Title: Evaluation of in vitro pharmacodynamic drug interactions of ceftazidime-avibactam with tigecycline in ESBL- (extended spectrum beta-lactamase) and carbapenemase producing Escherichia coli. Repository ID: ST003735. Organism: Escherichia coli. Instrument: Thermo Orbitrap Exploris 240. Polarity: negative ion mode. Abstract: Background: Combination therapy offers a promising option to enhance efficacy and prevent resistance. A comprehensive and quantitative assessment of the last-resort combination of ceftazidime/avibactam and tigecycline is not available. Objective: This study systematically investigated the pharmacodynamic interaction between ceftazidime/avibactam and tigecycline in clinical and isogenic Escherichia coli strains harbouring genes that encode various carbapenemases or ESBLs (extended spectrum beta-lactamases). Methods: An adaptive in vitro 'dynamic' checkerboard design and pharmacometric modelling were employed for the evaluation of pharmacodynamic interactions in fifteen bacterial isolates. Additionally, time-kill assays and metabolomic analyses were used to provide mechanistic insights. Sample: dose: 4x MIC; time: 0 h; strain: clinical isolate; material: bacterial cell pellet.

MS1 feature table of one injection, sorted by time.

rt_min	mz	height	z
3.76	61.0181	2.1e6	-
3.76	151.0286	3.7e5	-
3.76	248.9247	1.4e5	-
3.76	151.0311	1.0e5	-
3.77	214.0220	4.8e5	-
3.79	60.0180	1.3e5	-
3.80	152.0233	2.5e5	1
3.81	325.0418	6.5e5	1
3.82	73.0295	1.2e6	-
3.82	236.0039	2.6e5	-
3.82	147.0664	1.2e5	-
3.84	65.0146	9.7e5	-
3.84	152.0296	9.3e5	1
3.84	108.0205	2.8e5	-
3.84	341.0159	2.6e5	-
3.84	151.0231	1.3e5	-
3.84	151.0226	1.2e5	-
3.85	61.0181	2.2e6	-
3.85	151.0302	1.2e5	-
3.87	83.0251	7.2e5	-
3.87	109.0408	3.1e5	-
3.87	91.0302	2.3e5	-
3.87	145.0522	2.0e5	-
3.87	132.0569	1.7e5	-
3.87	107.0445	1.4e5	-
3.87	171.0679	1.3e5	-
3.87	92.0255	1.1e5	-
3.87	130.0412	1.1e5	-
3.87	118.0412	9.5e4	-
3.87	131.0365	9.3e4	-
3.87	157.0522	9.1e4	-
3.87	163.0628	8.8e4	-
3.88	120.0569	1.1e5	-
3.89	61.0183	2.1e6	-
3.89	186.1137	3.9e5	1
3.89	179.0383	1.3e5	1
3.90	348.1603	1.1e5	1
3.91	291.1022	9.8e4	1
3.91	158.9393	9.8e4	-
3.92	83.0251	9.3e5	1
3.92	65.0146	7.0e5	-
3.92	107.0364	2.7e5	-
3.92	145.0522	2.2e5	-
3.92	132.0569	2.1e5	-
3.92	124.0518	2.1e5	-
3.92	107.0445	1.8e5	-
3.92	133.0521	1.2e5	-
3.92	159.0679	9.9e4	-
3.92	65.9986	9.1e4	-
3.93	61.0181	2.1e6	-
3.93	136.8634	1.2e5	-
3.95	73.0296	1.2e6	-
3.95	170.0920	1.2e6	-
3.95	196.0114	1.1e5	-
3.97	65.0146	5.4e5	-
3.97	171.0679	1.6e5	-
3.97	145.0521	1.4e5	-
4.00	61.0181	2.1e6	-
4.00	117.0559	1.1e5	-
4.01	73.0296	1.1e6	-
4.02	61.0182	2.1e6	-
4.02	146.9661	3.9e5	-
4.03	65.0146	4.1e5	-
4.05	316.1880	1.4e5	1
4.05	329.1529	9.2e4	-
4.07	61.0182	2.0e6	-
4.07	164.0025	1.5e5	-
4.07	133.9919	1.1e5	-
4.09	132.8680	3.7e5	-
4.09	227.1039	1.4e5	1
4.09	304.9792	1.3e5	-
4.11	259.1301	1.9e5	1
4.12	170.0920	1.9e6	-
4.12	194.9060	4.3e5	-
4.13	61.0181	2.1e6	-
4.13	87.0088	8.2e5	-
4.14	156.9911	3.4e5	-
4.14	145.0522	1.4e5	-
4.14	82.0411	1.1e5	-
4.16	155.0019	4.1e5	-
4.16	283.0685	2.8e5	-
4.16	236.9530	9.7e4	-
4.17	65.0146	4.5e5	-
4.19	61.0181	2.1e6	-
4.19	132.8680	3.9e5	-
4.21	61.0181	2.0e6	-
4.23	169.0888	8.9e4	-
4.24	61.0182	2.0e6	-
4.24	145.0521	9.5e4	-
4.25	132.8680	3.8e5	-
4.28	61.0182	2.2e6	-
4.30	132.8680	4.1e5	-
4.32	160.9357	1.1e5	-
4.37	303.0504	1.4e5	1
4.37	349.0772	1.3e5	-
4.38	61.0182	2.1e6	-
4.39	106.0412	2.2e6	1
4.39	330.0695	2.6e5	-
4.39	109.0409	2.0e5	-
4.39	145.0521	1.3e5	-
4.39	107.0365	1.3e5	-
4.39	132.0569	1.1e5	-
4.39	124.0518	1.1e5	-
4.39	120.0569	9.9e4	-
4.39	130.0412	9.5e4	-
4.41	267.0772	1.1e5	-
4.42	61.0182	2.1e6	-
4.45	130.0875	4.9e5	-
4.45	132.8680	4.4e5	-
4.45	137.0358	1.4e5	-
4.46	179.0383	1.0e5	-
4.47	164.0719	4.2e5	-
4.49	132.8681	4.3e5	-
4.49	137.0358	1.8e5	-
4.50	164.0720	4.0e5	-
4.51	65.0146	3.1e5	-
4.52	132.8681	4.6e5	-
4.54	261.1247	3.5e5	-
4.55	61.0182	2.1e6	-
4.55	141.0171	1.2e6	-
4.55	130.0875	6.1e5	-
4.56	241.1197	1.6e5	-
4.58	259.0760	1.2e5	-
4.59	61.0182	2.1e6	-
4.59	136.8634	1.2e5	-
4.61	130.0875	6.1e5	-
4.61	180.9238	1.3e5	-
4.62	137.0359	2.5e5	-
4.63	61.0183	2.0e6	-
4.66	137.1047	1.7e6	-
4.66	136.8634	1.4e5	-
4.68	168.8365	3.2e5	-
4.69	115.0402	3.6e5	-
4.69	219.1078	1.3e5	-
4.70	174.8293	1.3e5	-
4.71	61.0182	2.1e6	-
4.71	130.0875	6.3e5	-
4.71	146.9662	5.0e5	-
4.72	170.8335	5.4e5	-
4.72	83.0252	4.1e5	-
4.72	164.0720	4.0e5	-
4.72	65.0146	3.4e5	-
4.73	197.8524	1.9e5	1
4.73	195.8554	1.6e5	-
4.74	136.8634	1.5e5	-
4.74	105.0173	1.1e5	-
4.75	170.8334	6.2e5	1
4.76	130.0875	6.7e5	-
4.77	132.8680	5.7e5	-
4.79	146.9661	7.4e5	-
4.79	115.0402	4.2e5	-
4.80	150.0423	1.7e6	-
4.81	164.0719	1.4e6	-
4.81	141.0171	1.3e6	-
4.84	61.0181	2.0e6	-
4.84	73.0296	8.8e5	-
4.85	103.0402	1.0e5	-
4.86	141.0171	1.3e6	-
4.86	181.0481	9.6e4	-
4.87	235.0199	1.2e5	-
4.89	343.1236	2.7e5	1
4.89	359.0977	1.5e5	1
4.89	222.0444	1.1e5	-
4.89	133.0158	1.0e5	-
4.90	141.0171	1.3e6	-
4.91	321.1414	1.3e5	-
4.92	146.9661	1.6e6	-
4.94	65.0146	2.7e5	-
4.95	73.0296	7.8e5	-
4.95	106.0412	5.0e5	-
4.95	376.1536	2.0e5	1
4.95	328.0813	1.0e5	-
4.96	181.0481	1.6e5	-
4.96	357.1533	1.6e5	1
4.96	125.9006	9.1e4	-
4.97	146.9661	1.9e6	-
4.97	169.0887	1.6e6	-
4.97	153.0655	1.4e6	1
4.97	252.0951	6.1e5	-
4.97	363.1735	5.3e5	1
4.97	134.8651	4.1e5	-
4.97	379.1475	3.3e5	1
4.97	312.1037	2.2e5	1
4.97	423.1820	1.1e5	1
4.98	132.8680	6.7e5	-
4.98	305.9559	2.1e5	-
4.98	171.0891	1.7e5	-
4.98	355.1881	1.1e5	-
4.98	228.0506	1.0e5	-
4.99	227.1039	3.9e5	1
5.00	61.0182	2.2e6	-
5.00	255.0696	3.7e5	1
5.00	268.0690	2.5e5	-
5.00	303.9589	1.8e5	-
5.00	136.8634	1.6e5	-
5.01	290.0995	1.6e5	-
5.01	307.9535	1.5e5	-
5.02	281.2488	6.1e5	-
5.03	146.9661	1.7e6	-
5.03	132.8680	6.6e5	-
5.03	151.0263	1.1e5	-
5.06	130.0875	2.1e6	-
5.06	106.0412	4.5e5	-
5.08	201.0257	1.5e6	-
5.08	170.0881	1.3e5	-
5.09	330.1859	1.2e5	-
5.14	60.0182	1.2e5	-
5.15	61.0181	2.2e6	-
5.16	223.7985	1.0e5	-
5.17	243.0624	3.8e5	1
5.18	132.8682	4.8e5	-
5.18	179.0384	9.0e4	-
5.20	61.0182	2.2e6	-
5.20	89.0245	2.6e5	-
5.20	221.8007	9.7e4	-
5.22	132.8680	5.2e5	-
5.22	131.0909	4.7e5	1
5.22	235.0817	2.6e5	-
5.22	267.2331	2.1e5	-
5.22	295.0938	1.5e5	-
5.22	138.9877	1.4e5	-
5.22	350.1902	9.1e4	-
5.23	136.1013	9.2e5	-
5.23	168.8365	6.1e5	-
5.23	279.1163	2.8e5	1
5.23	297.1984	2.5e5	-
5.23	343.1661	1.8e5	-
5.23	357.2074	1.4e5	-
5.23	306.1552	1.1e5	-
5.24	219.1077	7.2e5	-
5.24	290.1813	2.1e5	1
5.24	313.1724	1.7e5	-
5.24	228.0645	9.8e4	-
5.25	61.0182	2.1e6	-
5.25	146.9661	2.0e6	-
5.25	212.0906	2.7e5	-
5.26	272.9685	1.2e5	-
5.27	272.0992	1.1e5	1
5.29	164.0580	1.7e5	1
5.30	61.0182	2.1e6	-
5.32	132.8680	4.5e5	-
5.33	282.2521	1.3e5	-
5.34	201.0257	1.7e6	-
5.35	132.8680	4.6e5	-
5.37	61.0182	2.1e6	-
5.38	174.8291	3.1e5	-
5.40	201.0257	1.8e6	-
5.40	132.8680	5.0e5	-
5.42	174.8288	3.7e5	-
5.44	65.0146	2.4e5	-
5.44	176.8263	1.4e5	-
5.44	180.9237	1.2e5	-
5.45	61.0181	2.1e6	-
5.45	242.0785	1.3e5	-
5.46	168.8365	1.5e6	-
5.46	174.8291	3.8e5	-
5.46	174.8272	2.0e5	-
5.47	197.8524	1.7e6	1
5.47	195.8554	1.4e6	-
5.48	61.0182	2.2e6	-
5.48	106.0412	2.3e5	-
5.49	201.0257	1.9e6	-
5.49	274.0934	8.5e5	1
5.49	176.8263	1.4e5	-
5.49	222.8744	1.1e5	-
5.49	224.8713	9.9e4	-
5.50	156.9912	4.1e5	-
5.50	65.0146	2.5e5	-
5.51	337.0893	6.3e5	1
5.53	61.0182	2.1e6	-
5.55	227.1403	4.0e5	1
5.55	198.8534	1.1e5	-
5.56	106.0412	5.2e5	-
5.57	130.0875	2.2e6	-
5.58	168.8365	1.2e6	-
5.59	201.0257	1.9e6	-
5.59	146.9661	1.8e6	-
5.60	209.9492	9.5e5	-
5.62	201.0257	2.0e6	-
5.64	211.9468	1.5e5	-
5.64	176.8263	1.1e5	-
5.64	137.1017	1.0e5	-
5.65	212.0906	1.4e5	1
5.66	239.9876	1.3e5	-
5.67	168.8365	1.5e6	-
5.67	111.0201	4.7e5	1
5.67	106.0412	1.8e5	-
5.68	73.0296	5.5e5	-
5.68	155.0100	5.1e5	1
5.68	270.9715	9.6e4	-
5.69	297.1984	2.1e5	-
5.69	176.8263	1.5e5	-
5.69	343.1661	1.4e5	-
5.69	136.1077	1.4e5	-
5.69	357.2075	1.4e5	-
5.69	313.1725	1.3e5	-
5.69	210.9500	1.3e5	-
5.70	168.8364	1.5e6	-
5.70	136.1013	8.1e5	-
5.70	219.1077	6.8e5	1
5.70	279.1163	3.3e5	1
5.70	222.0823	2.0e5	-
5.70	295.0938	1.5e5	-
5.70	272.9685	1.4e5	-
5.71	235.0817	3.1e5	-
5.71	201.8484	2.6e5	-
5.72	61.0181	2.1e6	-
5.72	201.0257	2.0e6	-
5.72	174.8292	4.4e5	-
5.72	137.1080	1.2e5	-
5.73	179.0383	9.8e4	-
5.79	61.0183	2.1e6	-
5.81	134.8663	1.9e5	-
5.82	141.0171	1.8e6	-
5.83	176.0930	1.3e6	-
5.83	132.8680	6.4e5	-
5.83	296.0737	5.9e5	1
5.83	154.0578	5.5e5	-
5.83	269.0548	2.5e5	1
5.83	180.9238	1.9e5	-
5.83	225.0883	9.8e4	1
5.86	236.1056	1.0e5	-
5.87	143.0464	1.7e5	1
5.89	233.0781	5.5e5	1
5.89	136.8634	1.6e5	-
5.89	343.1661	1.5e5	1
5.89	244.9655	1.0e5	-
5.90	61.0182	2.1e6	-
5.90	89.0245	7.3e5	-
5.90	179.0383	9.5e4	-
5.92	61.0181	2.1e6	-
5.94	61.9884	2.2e6	-
5.94	234.9760	2.0e5	-
5.98	89.0245	8.2e5	-
5.99	162.0774	1.1e5	-
5.99	179.0383	1.1e5	-
6.00	61.0183	2.0e6	-
6.00	102.0562	3.4e5	-
6.01	75.0088	1.1e5	-
6.02	61.0181	2.1e6	-
6.02	89.0245	8.5e5	-
6.02	213.1247	1.3e5	-
6.03	147.0665	1.6e5	-
6.03	202.0292	1.5e5	-
6.03	136.8634	1.5e5	-
6.04	360.1193	1.3e5	-
6.05	180.0417	1.1e5	-
6.05	283.0287	9.6e4	-
6.06	187.1090	3.0e5	1
6.06	217.1195	2.5e5	1
6.06	133.0508	2.2e5	-
6.06	187.0101	1.1e5	-
6.07	217.0032	1.3e6	-
6.07	242.9666	1.6e5	-
6.08	61.0182	1.9e6	-
6.10	141.0171	1.8e6	-
6.10	235.9739	3.2e5	-
6.11	156.9911	5.6e5	-
6.11	61.9892	1.0e5	-
6.14	148.0440	4.6e5	-
6.14	80.9169	4.2e5	-
6.15	78.9190	4.7e5	-
6.16	61.0182	2.1e6	-
6.16	89.0245	1.6e6	-
6.16	222.7650	4.2e5	-
6.16	224.7631	3.0e5	-
6.16	220.7671	1.9e5	-
6.16	169.8498	1.5e5	-
6.17	214.7834	2.2e6	1
6.17	212.7860	1.1e6	-
6.17	178.8156	7.5e5	-
6.17	260.7307	6.4e5	1
6.17	258.7331	6.3e5	-
6.17	218.7785	5.6e5	1
6.17	176.8176	5.3e5	-
6.17	241.8025	4.4e5	-
6.17	243.7999	3.3e5	1
6.17	239.8049	3.0e5	-
6.17	240.9698	2.6e5	-
6.17	256.7355	2.5e5	-
6.17	180.8132	2.2e5	-
6.17	264.7264	1.4e5	-
6.17	167.8518	9.7e4	-
6.17	179.0383	9.3e4	-
6.17	304.6805	8.8e4	-
6.18	172.8321	2.9e5	-
6.18	333.8718	1.9e5	-
6.18	176.8263	1.6e5	-
6.18	335.8694	1.5e5	-
6.18	331.8743	1.2e5	-
6.22	141.0171	1.7e6	-
6.22	176.8263	2.5e5	-
6.22	345.0807	2.4e5	-
6.22	154.0603	1.5e5	-
6.22	174.0022	9.1e4	-
6.23	148.0440	1.4e6	1
6.23	132.8680	6.5e5	-
6.23	156.0536	3.6e5	-
6.24	287.9247	6.9e5	-
6.24	73.0296	4.7e5	-
